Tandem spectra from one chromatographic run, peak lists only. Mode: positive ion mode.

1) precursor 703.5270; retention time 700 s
LARGE (15-100%): [184.073, 335.182, 336.183, 349.196, 703.523]
SMALL (0-15%): [330.166, 331.170, 333.167, 700.518, 701.521]

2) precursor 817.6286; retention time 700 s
LARGE (15-100%): [253.138, 369.238, 433.288, 448.267, 815.619, 817.625]
SMALL (0-15%): [221.111, 254.146, 370.239, 401.260, 434.294, 449.276, 451.289, 814.600]

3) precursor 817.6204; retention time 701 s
LARGE (15-100%): [253.141, 369.235, 448.264, 815.617, 817.625]
SMALL (0-15%): [401.263, 433.289, 434.299, 449.265, 450.275, 451.260, 746.574, 814.597, 815.501]

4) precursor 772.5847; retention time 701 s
LARGE (15-100%): [391.237, 392.236, 403.240, 404.237, 405.253, 406.257, 407.237, 419.275, 703.517, 770.566, 772.587]
SMALL (0-15%): [372.210, 420.277, 769.577]

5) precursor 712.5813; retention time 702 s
LARGE (15-100%): [349.197, 644.592, 645.599]
SMALL (0-15%): [316.186, 330.168, 332.183, 347.186, 347.216, 348.215, 350.198, 646.599]

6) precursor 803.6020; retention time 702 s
LARGE (15-100%): [269.171, 433.248, 434.247, 435.253, 436.264, 437.270, 800.586, 801.596, 803.597]
SMALL (0-15%): [237.141, 270.172, 369.331, 432.237, 437.244]

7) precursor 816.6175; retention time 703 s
LARGE (15-100%): [369.239, 433.289, 448.266, 816.615]
SMALL (0-15%): [253.136, 370.244, 401.265, 430.258, 434.294, 449.266, 450.260, 745.583, 813.583, 814.601]

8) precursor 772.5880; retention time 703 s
LARGE (15-100%): [372.217, 391.243, 402.219, 403.242, 404.241, 405.257, 406.225, 406.263, 407.237, 419.275, 703.543, 770.578, 772.593]
SMALL (0-15%): [769.582]

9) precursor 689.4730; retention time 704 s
LARGE (15-100%): [253.136, 254.143, 319.187, 320.177, 321.188, 325.177, 621.481, 622.493, 686.422, 687.531, 687.636]
SMALL (0-15%): [184.070, 317.173, 686.523]

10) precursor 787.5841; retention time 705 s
LARGE (15-100%): [405.256, 419.238, 420.238, 421.248, 785.596, 787.587]
SMALL (0-15%): [225.145, 355.186, 387.208, 418.259, 756.547, 783.678, 784.595, 784.674]

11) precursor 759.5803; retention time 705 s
LARGE (15-100%): [391.243, 392.246, 757.570, 759.583]
SMALL (0-15%): [253.138, 378.223, 379.213, 389.228, 393.228, 621.475, 622.486, 756.605]

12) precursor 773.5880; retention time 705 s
LARGE (15-100%): [372.210, 391.242, 403.243, 404.241, 405.259, 406.259, 407.241, 419.277, 770.569, 771.588, 773.596]
SMALL (0-15%): [392.241, 407.290, 408.242]

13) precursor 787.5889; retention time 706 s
LARGE (15-100%): [419.245, 420.237, 421.254, 785.607, 787.589]
SMALL (0-15%): [355.188, 387.216, 388.211, 405.259, 420.282, 783.677, 784.612, 784.681, 785.687]

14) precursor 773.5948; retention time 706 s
LARGE (15-100%): [372.217, 391.243, 403.247, 404.237, 405.258, 406.265, 407.241, 770.584, 771.588, 773.602]
SMALL (0-15%): [387.249, 407.296, 408.247, 419.279]

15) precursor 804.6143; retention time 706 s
LARGE (15-100%): [269.173, 433.252, 434.253, 435.261, 436.264, 437.262, 801.602, 802.603, 804.616]
SMALL (0-15%): [270.180, 369.347, 419.277, 421.253, 670.605]

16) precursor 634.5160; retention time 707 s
LARGE (15-100%): [266.173, 267.170, 634.515]
SMALL (0-15%): [226.952, 252.155, 265.182]

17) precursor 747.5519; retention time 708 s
LARGE (15-100%): [379.206, 380.211, 747.551]
SMALL (0-15%): [347.181, 359.219, 377.232, 378.225, 744.566, 745.568]

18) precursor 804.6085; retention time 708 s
LARGE (15-100%): [269.173, 434.258, 435.274, 436.266, 437.273, 801.605, 802.592, 804.612]
SMALL (0-15%): [193.088, 369.347, 419.278, 433.249, 438.266, 438.288]

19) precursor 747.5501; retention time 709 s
LARGE (15-100%): [379.205, 380.210, 747.550]
SMALL (0-15%): [378.224, 381.215, 745.565]

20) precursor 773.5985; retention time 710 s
LARGE (15-100%): [391.243, 404.236, 405.256, 406.264, 408.231, 771.582, 773.598]
SMALL (0-15%): [372.213, 392.247, 403.246, 405.153, 407.248, 419.277, 770.570]

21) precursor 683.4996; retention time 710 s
LARGE (15-100%): [317.170, 318.174, 683.500]
SMALL (0-15%): [319.183]

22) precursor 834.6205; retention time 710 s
LARGE (15-100%): [283.143, 285.155, 346.194, 348.209, 466.270, 651.490, 652.492, 653.510, 831.621, 832.605, 834.618]
SMALL (0-15%): [206.108, 464.273, 832.549]

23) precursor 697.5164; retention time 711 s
LARGE (15-100%): [317.170, 318.176, 319.185, 330.168, 697.509]
SMALL (0-15%): [320.188, 331.172]

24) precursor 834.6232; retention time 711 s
LARGE (15-100%): [283.151, 285.164, 651.499, 652.496, 653.520, 832.611, 834.618]
SMALL (0-15%): [346.200, 348.205, 464.236, 464.267, 465.263, 466.230, 831.595]

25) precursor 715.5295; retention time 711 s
LARGE (15-100%): [347.215, 348.203, 349.193, 350.200, 715.534]
SMALL (0-15%): [316.192, 346.201, 347.183, 348.147, 361.214, 644.593, 645.601]

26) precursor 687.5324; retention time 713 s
LARGE (15-100%): [319.187, 320.190, 687.530]

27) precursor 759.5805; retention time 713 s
LARGE (15-100%): [391.243, 392.247, 757.575, 759.587]
SMALL (0-15%): [379.208, 389.241, 390.220, 756.600]

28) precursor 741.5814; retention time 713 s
LARGE (15-100%): [361.234, 362.233, 375.210, 741.579]
SMALL (0-15%): [361.170, 363.208, 364.213, 369.347, 373.196, 374.189, 374.227, 377.227, 378.228, 379.212]

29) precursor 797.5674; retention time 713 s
LARGE (15-100%): [361.234, 729.579, 730.586]
SMALL (0-15%): [361.164, 362.236, 363.235, 369.349, 419.267, 730.432, 731.585, 732.589]

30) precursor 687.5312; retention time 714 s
LARGE (15-100%): [319.186, 320.189, 687.530]

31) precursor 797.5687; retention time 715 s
LARGE (15-100%): [361.233, 362.237, 729.579, 730.586]
SMALL (0-15%): [731.570]

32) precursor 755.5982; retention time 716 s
LARGE (15-100%): [389.267, 391.245, 755.598]
SMALL (0-15%): [319.182, 387.251, 390.268, 687.532]

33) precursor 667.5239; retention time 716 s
LARGE (15-100%): [299.183, 667.529]
SMALL (0-15%): [297.163, 300.184, 369.352]

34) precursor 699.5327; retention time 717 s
LARGE (15-100%): [184.070, 317.171, 319.186, 320.186, 330.161, 699.539]
SMALL (0-15%): [318.179, 319.139, 320.150, 329.198, 334.200, 335.186, 349.196, 697.521]

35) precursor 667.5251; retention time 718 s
LARGE (15-100%): [299.181, 300.183, 667.525]
SMALL (0-15%): [267.155]

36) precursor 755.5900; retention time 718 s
LARGE (15-100%): [389.266, 390.270, 391.244, 755.593]
SMALL (0-15%): [319.186, 387.245, 392.244, 687.532, 688.519]

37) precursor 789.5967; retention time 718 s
LARGE (15-100%): [349.198, 350.202, 418.252, 419.239, 420.230, 421.250, 421.300, 422.251, 717.540, 718.532, 719.557, 786.595, 787.607, 789.603]

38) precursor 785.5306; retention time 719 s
LARGE (15-100%): [349.196, 717.542, 718.544]
SMALL (0-15%): [350.200, 418.252, 419.246, 419.274, 420.272, 719.540, 783.589]

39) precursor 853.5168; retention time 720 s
LARGE (15-100%): [349.197, 350.201, 717.540, 718.542]
SMALL (0-15%): [718.421, 719.559]

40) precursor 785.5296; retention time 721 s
LARGE (15-100%): [349.196, 350.203, 419.277, 717.543, 718.547]
SMALL (0-15%): [350.166, 369.350, 418.251, 420.241, 420.273, 421.303, 717.407, 719.551, 783.676]

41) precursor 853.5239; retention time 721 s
LARGE (15-100%): [349.197, 350.199, 717.543, 718.548]
SMALL (0-15%): [349.127, 717.404, 718.393, 719.545]

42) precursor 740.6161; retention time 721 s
LARGE (15-100%): [349.196, 361.232, 362.238, 369.345, 375.215]
SMALL (0-15%): [219.213, 225.146, 361.160, 363.222, 373.179, 373.214, 374.217, 376.214, 391.251]

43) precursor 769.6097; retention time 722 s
LARGE (15-100%): [389.260, 390.269, 391.250, 403.246, 404.242, 769.607]
SMALL (0-15%): [334.206, 369.346, 387.248, 400.240, 403.186, 405.264, 419.268, 702.548]

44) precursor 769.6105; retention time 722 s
LARGE (15-100%): [389.266, 390.265, 391.242, 403.246, 769.608]
SMALL (0-15%): [190.076, 334.186, 389.164, 392.260, 400.248, 404.251, 405.237, 419.264, 729.573]

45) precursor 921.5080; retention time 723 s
LARGE (15-100%): [158.963, 226.950, 349.194, 717.543, 718.547]
SMALL (0-15%): [158.921, 349.136, 350.202, 361.222, 361.242, 389.264, 717.420, 719.536, 918.677]

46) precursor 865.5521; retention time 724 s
LARGE (15-100%): [361.235, 729.578, 730.586]
SMALL (0-15%): [362.243, 717.533, 726.576, 729.430, 731.594]

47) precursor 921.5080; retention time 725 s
LARGE (15-100%): [158.964, 226.951, 349.195, 361.219, 717.536, 718.492, 718.553, 719.558]
SMALL (0-15%): [216.923, 341.144, 350.204, 351.223, 389.265, 786.599]

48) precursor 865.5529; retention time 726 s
LARGE (15-100%): [361.230, 729.580, 730.583]
SMALL (0-15%): [158.963, 362.241, 542.486, 729.404, 729.460, 731.577]

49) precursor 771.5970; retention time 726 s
LARGE (15-100%): [387.251, 389.264, 390.274, 391.243, 392.242, 403.244, 404.243, 405.253, 729.574, 769.608, 771.590]
SMALL (0-15%): [334.195, 361.228, 702.529]

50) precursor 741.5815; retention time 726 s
LARGE (15-100%): [349.201, 359.213, 361.237, 362.234, 375.217, 376.215, 377.225]
SMALL (0-15%): [350.186, 361.155, 363.229, 369.336, 374.232, 389.267, 391.245]

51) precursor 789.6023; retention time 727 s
LARGE (15-100%): [349.196, 419.275, 420.238, 420.281, 421.262, 421.303, 422.257, 542.480, 717.540, 718.544, 786.608, 787.580, 787.607, 789.600]

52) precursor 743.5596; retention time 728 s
LARGE (15-100%): [349.198, 361.231, 362.236, 374.231, 375.215, 377.228, 378.222, 379.207, 391.238, 741.576, 743.562]
SMALL (0-15%): [359.225, 377.303, 741.477]

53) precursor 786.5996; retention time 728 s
LARGE (15-100%): [349.197, 350.204, 417.245, 418.254, 419.272, 420.276, 421.253, 717.539, 718.549, 783.669, 786.602]
SMALL (0-15%): [729.549, 784.601, 784.661]

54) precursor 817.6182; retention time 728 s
LARGE (15-100%): [124.085, 361.239, 433.292, 447.257, 448.254, 450.277, 814.612, 815.524, 815.615, 817.628]
SMALL (0-15%): [446.236, 449.249, 566.485, 729.572]

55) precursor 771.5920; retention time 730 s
LARGE (15-100%): [226.952, 361.232, 389.265, 390.264, 391.247, 403.204, 403.245, 404.244, 405.261, 729.574, 769.611, 771.588]
SMALL (0-15%): [392.256, 730.579]

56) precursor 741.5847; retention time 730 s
LARGE (15-100%): [164.920, 184.075, 196.074, 349.195, 359.219, 361.233, 369.353, 374.234, 375.214, 377.223, 741.584]
SMALL (0-15%): [362.228, 370.353, 389.262]

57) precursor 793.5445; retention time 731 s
LARGE (15-100%): [101.072, 146.983, 542.491, 543.485, 666.483, 667.488, 725.557, 726.553, 729.574]
SMALL (0-15%): [361.232, 421.252, 727.562, 790.603, 791.601]

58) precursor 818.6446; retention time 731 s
LARGE (15-100%): [124.085]
SMALL (0-15%): [125.080, 184.070, 226.949, 448.275, 566.484, 567.502, 690.484, 691.483, 749.558, 816.620]

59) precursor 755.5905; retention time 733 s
LARGE (15-100%): [184.073, 389.262, 390.264, 391.243, 755.591]
SMALL (0-15%): [146.982, 226.950, 392.246, 542.486, 623.260]

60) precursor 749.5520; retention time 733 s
LARGE (15-100%): [216.920, 226.949, 566.487, 567.491, 690.478, 749.551]
SMALL (0-15%): [146.982, 184.074, 200.952, 352.889, 379.206, 542.482, 566.386, 691.484]

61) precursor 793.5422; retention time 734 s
LARGE (15-100%): [146.980, 226.950, 542.488, 543.491, 666.480, 667.487, 725.554, 726.558]
SMALL (0-15%): [200.948, 336.925, 544.489, 668.483, 727.566, 729.569]

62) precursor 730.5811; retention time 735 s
LARGE (15-100%): [184.072, 361.232, 362.233, 730.583]
SMALL (0-15%): [146.981, 185.075, 200.951, 226.948, 343.226, 543.494, 544.494, 667.485, 668.487]

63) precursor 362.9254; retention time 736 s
LARGE (15-100%): [158.964, 184.077, 226.947]
SMALL (0-15%): [226.914]

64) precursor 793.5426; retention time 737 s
LARGE (15-100%): [146.980, 542.488, 543.491, 666.482, 667.486, 725.555, 726.565]
SMALL (0-15%): [200.950, 226.951, 336.931, 544.484, 668.483, 727.560]

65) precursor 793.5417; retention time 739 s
LARGE (15-100%): [146.981, 542.488, 543.490, 666.482, 667.483, 725.556, 726.555]
SMALL (0-15%): [226.950, 502.501, 544.500, 668.490, 727.569]

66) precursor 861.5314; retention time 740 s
LARGE (15-100%): [226.950, 542.492, 543.488, 666.481, 667.485, 725.557, 726.565]
SMALL (0-15%): [146.980, 158.958, 200.952, 543.427, 544.490, 668.480, 727.565]

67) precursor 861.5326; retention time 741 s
LARGE (15-100%): [226.950, 542.492, 543.485, 666.487, 667.482, 725.555, 726.560]
SMALL (0-15%): [146.981, 184.068, 200.955, 666.363, 725.423, 725.480, 727.567]

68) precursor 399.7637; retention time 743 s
LARGE (15-100%): [184.072, 256.003, 274.013]
SMALL (0-15%): [133.969, 185.076, 214.938, 237.990, 257.010, 258.005, 264.267, 379.263]

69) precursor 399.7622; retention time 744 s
LARGE (15-100%): [184.072, 256.002, 264.267, 274.010]
SMALL (0-15%): [133.972, 184.026, 185.075, 214.935, 236.238, 237.994, 257.001, 275.020, 379.250]

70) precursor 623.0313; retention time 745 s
LARGE (15-100%): [393.970, 413.980, 415.977, 455.983, 475.991, 477.989, 540.008, 558.022, 623.031]
SMALL (0-15%): [289.944, 311.949, 331.954, 351.960, 541.018]

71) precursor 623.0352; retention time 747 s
LARGE (15-100%): [393.972, 413.977, 455.989, 475.993, 477.989, 540.007, 558.014, 623.034]
SMALL (0-15%): [269.936, 289.945, 331.952, 351.961, 415.980, 541.006]

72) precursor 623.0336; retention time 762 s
LARGE (15-100%): [393.971, 413.975, 415.973, 455.986, 475.991, 477.988, 540.006, 558.017, 623.031]
SMALL (0-15%): [287.944, 331.952, 351.957, 457.984, 541.008]

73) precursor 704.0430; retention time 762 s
LARGE (15-100%): [184.072, 644.016]
SMALL (0-15%): [185.076, 643.934, 645.021]

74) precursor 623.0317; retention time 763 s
LARGE (15-100%): [393.970, 413.978, 455.985, 475.993, 477.987, 540.006, 558.018, 623.034]
SMALL (0-15%): [331.952, 351.962, 395.961, 415.971, 457.982, 541.011]

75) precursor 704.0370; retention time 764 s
LARGE (15-100%): [184.072, 644.009]
SMALL (0-15%): [185.078, 644.989]

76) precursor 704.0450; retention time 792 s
LARGE (15-100%): [184.073, 644.011, 645.005]
SMALL (0-15%): [455.997, 477.989, 601.973, 602.027]

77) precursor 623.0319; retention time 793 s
LARGE (15-100%): [393.968, 455.985, 475.991, 477.988, 540.005, 558.018, 623.032]
SMALL (0-15%): [289.943, 331.952, 351.958, 413.975, 415.975, 457.986, 541.010]

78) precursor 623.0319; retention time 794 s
LARGE (15-100%): [393.968, 413.977, 455.985, 475.993, 477.990, 540.005, 558.019, 623.031]
SMALL (0-15%): [289.940, 331.949, 351.956, 415.971, 457.981, 541.010]

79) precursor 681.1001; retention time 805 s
LARGE (15-100%): [621.988, 622.032]
SMALL (0-15%): [177.002, 266.886, 520.916, 539.999, 622.952, 623.025]

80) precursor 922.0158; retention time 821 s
LARGE (15-100%): [922.015]
SMALL (0-15%): [240.918, 301.144, 303.175, 666.819, 790.990]

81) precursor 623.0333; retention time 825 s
LARGE (15-100%): [393.970, 455.985, 475.994, 477.989, 540.007, 558.016, 623.032]
SMALL (0-15%): [289.943, 331.955, 351.959, 353.956, 413.975, 415.972, 541.009]

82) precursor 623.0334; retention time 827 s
LARGE (15-100%): [393.972, 413.976, 455.985, 475.994, 477.990, 540.005, 558.018, 623.033]
SMALL (0-15%): [289.944, 331.952, 351.955, 415.971, 457.986, 541.006]

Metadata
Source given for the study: animalia
MS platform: maXis
Preparation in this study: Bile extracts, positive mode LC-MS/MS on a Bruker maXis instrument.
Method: positive mode LC-MS/MS, maXis
Material: intestine
Project: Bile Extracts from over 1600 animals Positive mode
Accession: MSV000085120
